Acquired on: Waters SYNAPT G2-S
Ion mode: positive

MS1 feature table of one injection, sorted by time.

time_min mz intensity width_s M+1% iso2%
7.02 263.200 1.2e3 20 - -
7.02 189.127 1.1e3 22 - -
7.02 207.137 1.1e3 36 - -
7.02 471.218 9.2e2 25 - -
7.02 229.195 7.7e2 33 - -
7.02 217.195 6.8e2 25 - -
7.02 345.202 6.3e2 40 - -
7.08 523.284 3.0e3 25 - -
7.08 513.228 2.2e3 25 - -
7.08 435.234 2.1e3 25 - -
7.08 537.265 2.0e3 20 - -
7.08 417.148 2.0e3 12 - -
7.08 457.238 1.0e3 25 - -
7.08 325.162 9.8e2 29 - -
7.08 179.106 8.6e2 32 - -
7.08 495.218 6.5e2 42 - -
7.16 329.173 1.1e3 44 - -
7.16 331.149 9.2e2 25 - -
7.16 481.239 8.4e2 37 - -
7.22 267.193 3.1e3 24 - -
7.22 419.240 2.4e3 17 - -
7.22 191.179 2.1e3 25 - -
7.22 467.222 2.0e3 33 - -
7.22 319.226 1.1e3 54 - -
7.22 357.186 1.0e3 15 - -
7.22 493.238 9.6e2 20 - -
7.22 519.254 7.3e2 53 - -
7.22 309.202 4.4e2 15 - -
7.22 527.316 3.7e2 28 - -
7.28 459.194 2.3e3 42 - -
7.28 471.249 1.5e3 15 - -
7.28 457.274 5.3e2 20 - -
7.28 271.240 4.4e2 23 - -
7.36 495.253 3.3e3 16 - -
7.36 371.164 2.0e3 33 - -
7.36 505.237 1.2e3 25 - -
7.36 517.235 1.0e3 40 - -
7.36 577.332 9.7e2 53 - -
7.36 293.209 6.7e2 61 - -
7.36 513.207 6.6e2 33 - -
7.36 515.222 6.5e2 28 - -
7.36 383.165 6.5e2 20 - -
7.36 315.195 5.8e2 36 - -
7.36 487.226 5.4e2 28 - -
7.36 305.210 3.8e2 48 - -
7.36 421.257 3.3e2 40 - -
7.42 289.177 2.6e3 16 - -
7.42 464.281 5.0e2 20 - -
7.50 551.279 2.2e3 12 - -
7.50 507.253 1.8e3 48 23 -
7.50 356.277 1.2e3 16 - -
7.50 441.183 1.0e3 20 - -
7.50 559.248 6.8e2 28 - -
7.50 144.992 4.3e2 43 - -
7.50 149.023 2.7e2 36 - -
7.55 581.328 1.4e3 20 - -
7.55 245.078 1.2e3 12 - -
7.55 497.268 1.1e3 28 - -
7.55 275.163 3.6e2 48 - -
7.55 267.120 3.4e2 28 - -
7.55 365.227 2.8e2 28 - -
7.63 497.236 1.2e3 31 - -
7.63 433.180 1.1e3 12 - -
7.63 351.176 6.9e2 20 - -
7.63 427.206 4.7e2 15 - -
7.63 497.273 3.5e2 48 - -
7.63 195.121 3.0e2 31 - -
7.63 281.245 3.0e2 36 - -
7.69 491.259 2.5e3 12 - -
7.69 350.253 2.0e3 28 - -
7.69 141.983 1.5e3 152 - -
7.69 339.248 1.0e3 15 - -
7.69 147.116 3.7e2 31 - -
7.69 287.098 3.1e2 51 - -
7.69 193.128 2.9e2 28 - -
7.75 367.207 3.4e3 12 - -
7.75 407.202 7.4e2 31 - -
7.75 371.158 6.6e2 28 - -
7.75 441.242 6.2e2 28 - -
7.75 174.090 3.9e2 144 - -
7.75 507.287 3.8e2 15 - -
7.75 229.155 3.2e2 43 - -
7.75 463.261 3.1e2 20 - -
7.75 309.205 3.0e2 28 - -
7.83 409.218 8.2e2 23 - -
7.83 301.140 7.3e2 28 - -
7.83 117.960 7.1e2 129 - -
7.83 329.227 6.0e2 13 - -
7.83 103.956 3.6e2 64 - -
7.83 112.967 3.5e2 33 - -
7.83 343.184 2.7e2 44 - -
7.83 239.086 2.6e2 20 - -
7.88 443.200 2.9e3 20 - -
7.88 259.166 1.7e3 12 - -
7.88 385.180 2.6e2 20 - -
7.88 119.958 1.6e2 20 - -
7.96 282.222 2.8e2 43 - -
8.02 345.203 1.5e3 20 - -
8.02 293.209 9.4e2 31 - -
8.02 471.232 9.0e2 39 - -
8.02 261.146 2.3e2 15 - -
8.10 351.212 5.7e2 28 - -
8.10 325.198 4.2e2 28 - -
8.10 149.060 2.3e2 20 - -
8.10 142.984 2.0e2 32 - -
8.10 308.204 1.6e2 28 - -
8.15 375.212 1.9e3 12 - -
8.15 119.088 2.9e2 49 - -
8.15 265.179 2.5e2 36 - -
8.21 115.964 1.6e3 124 - -
8.21 367.245 3.5e2 28 - -
8.21 227.199 1.5e2 28 - -
8.29 286.309 1.8e3 12 - -
8.29 271.186 8.8e2 16 - -
8.29 241.177 8.3e2 24 - -
8.29 261.129 4.1e2 51 - -
8.29 429.239 3.5e2 28 - -
8.29 262.111 1.8e2 24 - -
8.29 357.147 1.6e2 36 - -
8.35 315.193 1.6e3 28 - -
8.35 436.342 1.1e3 31 - -
8.35 321.202 6.9e2 20 - -
8.35 329.207 6.9e2 23 - -
8.35 215.126 5.2e2 41 - -
8.35 327.191 5.2e2 24 - -
8.35 333.202 3.9e2 21 - -
8.35 134.069 2.4e2 32 - -
8.35 224.029 1.7e2 23 - -
8.42 165.991 5.3e2 59 - -
8.42 143.981 3.4e2 71 - -
8.42 311.253 2.2e2 23 - -
8.42 362.925 1.6e2 28 - -
8.48 360.361 2.7e3 12 - -
8.48 124.965 1.3e3 107 - -
8.48 293.207 5.5e2 48 - -
8.48 104.954 2.0e2 52 - -
8.56 139.988 3.4e3 137 - -
8.56 100.957 2.0e3 149 - -
8.56 385.176 1.9e3 24 - -
8.56 263.197 6.6e2 41 - -
8.56 311.126 4.3e2 100 - -
8.56 221.162 3.0e2 72 - -
8.62 102.955 5.0e2 117 - -
8.62 105.034 5.0e2 20 - -
8.62 136.111 2.3e2 31 - -
8.67 133.064 1.4e3 117 - -
8.67 313.234 1.2e3 20 - -
8.67 351.192 1.0e3 20 - -
8.67 669.390 9.8e2 20 - -
8.67 566.330 6.5e2 32 - -
8.67 473.304 5.3e2 16 - -
8.75 639.373 2.2e3 16 - -
8.75 579.352 1.7e3 16 - -
8.75 279.192 1.4e3 16 - -
8.75 610.353 1.2e3 16 - -
8.75 561.358 8.2e2 16 - -
8.75 126.960 5.7e2 128 - -
8.75 243.121 3.9e2 36 - -
8.75 311.201 2.3e2 25 - -
8.81 149.023 1.8e3 20 - -
8.81 669.878 1.7e3 23 - -
8.81 647.363 1.0e3 23 - -
8.81 319.224 5.0e2 60 - -
8.81 365.227 4.5e2 28 - -
8.89 277.212 9.4e2 28 - -
8.89 157.084 4.3e2 125 - -
8.95 482.809 1.8e3 12 - -
8.95 100.511 5.6e2 64 - -
9.03 722.500 2.4e3 17 - -
9.03 311.220 9.8e2 40 - -
9.03 399.244 3.7e2 41 - -
9.09 313.213 3.3e3 17 - -
9.09 550.428 1.9e3 25 - -
9.09 391.223 1.6e3 12 - -
9.09 291.228 1.3e3 23 - -
9.09 321.238 8.8e2 48 - -
9.09 707.483 6.9e2 17 - -
9.14 368.423 3.2e3 12 - -
9.14 363.248 2.1e3 15 - -
9.14 619.436 1.6e3 12 - -
9.14 409.259 4.1e2 37 - -
9.14 751.508 3.9e2 17 - -
9.14 343.223 3.6e2 25 - -
9.22 309.202 1.9e3 17 20 -
9.22 315.229 1.8e3 17 - -
9.22 350.265 1.5e3 24 - -
9.22 327.246 5.6e2 28 - -
9.22 663.462 5.2e2 40 - -
9.22 580.423 4.3e2 17 - -
9.22 349.235 3.9e2 57 - -
9.22 336.131 3.8e2 40 - -
9.22 366.238 3.6e2 42 - -
9.22 269.209 3.2e2 37 - -
9.28 487.357 1.5e3 37 24 -
9.28 305.245 1.1e3 25 - -
9.28 399.213 7.2e2 25 - -
9.28 443.294 5.7e2 32 - -
9.28 132.056 3.6e2 20 - -
9.28 348.290 3.2e2 25 - -
9.36 443.332 2.0e3 28 - -
